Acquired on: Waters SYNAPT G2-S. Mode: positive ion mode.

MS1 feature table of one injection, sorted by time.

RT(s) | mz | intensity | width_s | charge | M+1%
973 | 283.698 | 7.1e2 | 13 | - | -
973 | 445.254 | 6.9e2 | 20 | - | -
973 | 517.300 | 6.4e2 | 7 | - | -
974 | 435.251 | 1.1e3 | 24 | - | -
974 | 582.338 | 1.1e3 | 49 | - | -
974 | 560.333 | 1.1e3 | 21 | - | -
974 | 599.345 | 9.8e2 | 12 | - | -
974 | 302.694 | 7.2e2 | 6 | - | -
974 | 341.245 | 5.7e2 | 11 | - | -
975 | 133.099 | 9.1e2 | 23 | - | -
975 | 323.197 | 8.7e2 | 13 | - | -
975 | 350.719 | 6.1e2 | 20 | - | -
976 | 500.279 | 9.7e2 | 8 | 1 | 39
976 | 495.062 | 8.8e2 | 53 | - | -
976 | 493.292 | 6.2e2 | 12 | - | -
976 | 261.704 | 6.0e2 | 15 | - | -
976 | 404.232 | 5.7e2 | 6 | - | -
976 | 354.247 | 9.8e2 | 54 | - | -
976 | 245.646 | 8.3e2 | 12 | - | -
976 | 193.133 | 6.6e2 | 6 | - | -
976 | 449.270 | 5.6e2 | 8 | - | -
976 | 337.717 | 6.7e2 | 4 | - | -
976 | 439.743 | 6.6e2 | 11 | - | -
976 | 344.227 | 6.4e2 | 25 | - | -
976 | 366.212 | 6.1e2 | 10 | - | -
977 | 376.241 | 1.3e3 | 8 | - | -
977 | 490.258 | 7.8e2 | 17 | - | -
977 | 433.239 | 6.2e2 | 10 | - | -
977 | 292.154 | 5.9e2 | 30 | - | -
980 | 359.223 | 5.6e2 | 18 | - | -
983 | 376.736 | 7.2e2 | 11 | - | -
984 | 320.233 | 8.2e2 | 16 | - | -
984 | 419.305 | 6.6e2 | 11 | - | -
984 | 560.314 | 6.3e2 | 10 | - | -
986 | 377.235 | 8.4e2 | 4 | - | -
987 | 514.314 | 7.9e2 | 27 | - | -
987 | 227.139 | 7.3e2 | 21 | - | -
987 | 192.142 | 6.7e2 | 18 | - | -
987 | 228.102 | 1.2e3 | 36 | - | -
987 | 365.254 | 1.1e3 | 6 | - | -
987 | 403.234 | 1.1e3 | 27 | - | -
987 | 371.232 | 1.1e3 | 45 | 2 | 45
987 | 547.323 | 9.7e2 | 5 | - | -
987 | 445.237 | 9.0e2 | 21 | - | -
987 | 323.196 | 8.5e2 | 11 | - | -
987 | 216.069 | 6.1e2 | 58 | - | -
987 | 275.181 | 1.2e3 | 29 | - | -
987 | 309.234 | 1.1e3 | 7 | - | -
987 | 294.668 | 9.4e2 | 35 | - | -
987 | 398.751 | 6.9e2 | 3 | - | -
987 | 559.303 | 6.2e2 | 46 | - | -
987 | 529.308 | 6.0e2 | 8 | - | -
989 | 330.205 | 8.3e2 | 11 | 2 | 66
989 | 297.200 | 6.1e2 | 48 | - | -
989 | 1194.086 | 5.9e2 | 27 | - | -
989 | 294.170 | 5.8e2 | 70 | - | -
989 | 343.724 | 1.3e3 | 23 | - | -
989 | 715.063 | 1.2e3 | 18 | - | -
989 | 580.351 | 9.8e2 | 51 | - | -
989 | 479.241 | 7.7e2 | 31 | - | -
989 | 362.204 | 7.3e2 | 29 | - | -
989 | 422.241 | 5.9e2 | 18 | - | -
989 | 516.289 | 5.7e2 | 23 | - | -
990 | 342.230 | 8.2e2 | 20 | - | -
990 | 268.200 | 6.5e2 | 17 | - | -
990 | 272.259 | 6.5e2 | 6 | - | -
990 | 393.103 | 6.2e2 | 12 | - | -
990 | 521.271 | 6.0e2 | 22 | - | -
990 | 712.068 | 5.8e2 | 18 | - | -
990 | 512.415 | 5.8e2 | 11 | - | -
994 | 273.705 | 1.1e3 | 8 | - | -
994 | 221.030 | 9.5e2 | 27 | - | -
994 | 765.367 | 7.2e2 | 10 | - | -
994 | 465.262 | 6.3e2 | 24 | - | -
996 | 215.106 | 9.9e2 | 60 | - | -
996 | 516.294 | 7.9e2 | 29 | - | -
996 | 197.638 | 6.6e2 | 24 | - | -
997 | 389.180 | 5.8e2 | 40 | - | -
999 | 245.645 | 7.4e2 | 20 | - | -
1000 | 207.032 | 1.3e3 | 33 | - | -
1000 | 651.296 | 7.0e2 | 11 | - | -
1000 | 609.055 | 5.6e2 | 42 | - | -
1000 | 403.732 | 6.0e2 | 19 | 2 | 74
1003 | 313.185 | 8.8e2 | 49 | - | -
1003 | 310.710 | 7.1e2 | 22 | - | -
1003 | 359.216 | 6.1e2 | 9 | - | -
1003 | 345.244 | 6.0e2 | 60 | - | -
1003 | 503.053 | 8.4e2 | 9 | - | -
1003 | 283.201 | 8.3e2 | 8 | - | -
1003 | 358.224 | 6.8e2 | 21 | - | -
1003 | 532.323 | 5.7e2 | 41 | - | -
1003 | 385.247 | 5.7e2 | 14 | - | -
1005 | 344.231 | 6.8e2 | 17 | - | -
1005 | 448.274 | 5.9e2 | 9 | - | -
1006 | 393.050 | 6.8e2 | 33 | - | -
1008 | 189.482 | 6.0e2 | 15 | - | -
1010 | 359.162 | 9.2e2 | 83 | - | -
1010 | 448.216 | 8.6e2 | 9 | - | -
1010 | 407.754 | 8.5e2 | 17 | - | -
1010 | 445.236 | 8.2e2 | 35 | - | -
1010 | 429.204 | 7.4e2 | 29 | - | -
1010 | 351.056 | 7.3e2 | 37 | - | -
1010 | 450.047 | 6.8e2 | 11 | - | -
1010 | 648.388 | 5.9e2 | 6 | - | -
1010 | 431.191 | 5.6e2 | 10 | - | -
1010 | 189.058 | 1.1e3 | 20 | - | -
1010 | 432.251 | 8.3e2 | 34 | - | -
1010 | 449.243 | 6.2e2 | 10 | - | -
1012 | 302.193 | 1.2e3 | 21 | - | -
1012 | 499.294 | 1.0e3 | 20 | 1 | 40
1012 | 420.284 | 7.9e2 | 11 | - | -
1012 | 245.643 | 6.8e2 | 5 | - | -
1012 | 422.235 | 6.7e2 | 51 | - | -
1012 | 419.300 | 9.7e2 | 38 | - | -
1012 | 559.328 | 8.9e2 | 6 | - | -
1012 | 599.347 | 8.9e2 | 12 | - | -
1012 | 556.439 | 7.3e2 | 5 | - | -
1012 | 327.220 | 6.7e2 | 10 | - | -
1013 | 493.278 | 1.1e3 | 6 | 1 | 30
1013 | 268.681 | 1.0e3 | 27 | - | -
1013 | 279.673 | 9.2e2 | 19 | - | -
1013 | 503.421 | 6.5e2 | 62 | - | -
1013 | 439.742 | 6.3e2 | 4 | - | -
1013 | 502.292 | 6.0e2 | 42 | - | -
1013 | 445.256 | 5.9e2 | 8 | - | -
1013 | 404.173 | 5.6e2 | 5 | - | -
1013 | 210.656 | 1.1e3 | 22 | - | -
1013 | 449.250 | 9.0e2 | 2 | - | -
1013 | 309.235 | 7.5e2 | 24 | - | -
1013 | 449.262 | 7.3e2 | 14 | - | -
1013 | 464.254 | 7.0e2 | 15 | - | -
1013 | 479.278 | 6.9e2 | 25 | - | -
1013 | 625.363 | 6.4e2 | 1 | - | -
1013 | 521.271 | 6.3e2 | 27 | - | -
1013 | 465.257 | 5.9e2 | 14 | - | -
1013 | 251.136 | 5.9e2 | 3 | - | -
1013 | 249.160 | 5.6e2 | 78 | - | -
1014 | 607.063 | 7.3e2 | 2 | - | -
1014 | 310.706 | 5.8e2 | 15 | - | -
1014 | 393.285 | 1.4e3 | 66 | - | -
1014 | 359.724 | 1.1e3 | 32 | - | -
1014 | 361.179 | 1.1e3 | 35 | - | -
1014 | 280.672 | 1.1e3 | 23 | - | -
1014 | 560.341 | 9.8e2 | 10 | - | -
1014 | 344.225 | 9.5e2 | 4 | - | -
1014 | 391.054 | 7.7e2 | 13 | - | -
1014 | 582.344 | 5.9e2 | 18 | - | -
1014 | 411.268 | 5.9e2 | 21 | - | -
1014 | 323.194 | 6.8e2 | 11 | - | -
1014 | 200.129 | 5.9e2 | 23 | - | -
1015 | 449.255 | 1.4e3 | 13 | - | -
1015 | 225.652 | 8.6e2 | 11 | - | -
1015 | 500.278 | 7.1e2 | 37 | - | -
1015 | 658.064 | 5.9e2 | 20 | - | -
1015 | 275.179 | 5.6e2 | 6 | - | -
1015 | 393.738 | 1.0e3 | 12 | - | -
1015 | 302.693 | 6.7e2 | 10 | - | -
1017 | 261.704 | 8.2e2 | 46 | - | -
1017 | 512.279 | 8.0e2 | 7 | - | -
1020 | 330.206 | 1.0e3 | 56 | 2 | 62
1021 | 376.243 | 1.3e3 | 65 | 2 | 60
1021 | 365.256 | 1.1e3 | 13 | - | -
1021 | 281.652 | 9.1e2 | 24 | - | -
1021 | 493.293 | 8.8e2 | 15 | - | -
1021 | 393.051 | 7.0e2 | 12 | - | -
1021 | 162.102 | 6.8e2 | 23 | - | -
1021 | 559.310 | 6.2e2 | 12 | - | -
1023 | 245.643 | 1.1e3 | 6 | - | -
1023 | 449.247 | 9.4e2 | 21 | - | -
1023 | 461.230 | 7.6e2 | 19 | - | -
1023 | 344.230 | 7.5e2 | 12 | 2 | 67
1023 | 361.213 | 6.4e2 | 16 | - | -
1023 | 221.677 | 5.7e2 | 26 | - | -
1024 | 415.212 | 1.2e3 | 3 | - | -
1024 | 327.232 | 1.0e3 | 16 | - | -
1024 | 359.220 | 8.3e2 | 12 | - | -
1025 | 876.525 | 1.3e3 | 6 | - | -
1025 | 362.205 | 6.7e2 | 22 | - | -
1025 | 572.317 | 6.1e2 | 79 | - | -
1025 | 263.186 | 5.8e2 | 26 | - | -
1026 | 307.224 | 9.9e2 | 16 | - | -
1026 | 245.066 | 9.1e2 | 49 | - | -
1026 | 232.659 | 8.4e2 | 17 | - | -
1026 | 465.251 | 6.5e2 | 12 | - | -
1026 | 490.256 | 6.2e2 | 22 | - | -
1026 | 741.957 | 5.7e2 | 5 | - | -
1026 | 651.296 | 5.7e2 | 40 | - | -
1026 | 520.285 | 5.6e2 | 46 | - | -
1027 | 389.182 | 9.5e2 | 5 | - | -
1027 | 311.689 | 8.5e2 | 10 | - | -
1027 | 365.725 | 8.1e2 | 9 | - | -
1027 | 448.275 | 7.4e2 | 9 | - | -
1027 | 340.746 | 6.9e2 | 35 | - | -
1027 | 461.234 | 6.0e2 | 13 | - | -
1027 | 293.186 | 5.6e2 | 20 | - | -
1029 | 327.231 | 1.1e3 | 16 | - | -
1029 | 516.297 | 7.6e2 | 15 | - | -
1029 | 714.063 | 7.1e2 | 30 | - | -
1030 | 755.464 | 1.1e3 | 8 | 2 | 70
1030 | 575.281 | 6.9e2 | 11 | - | -
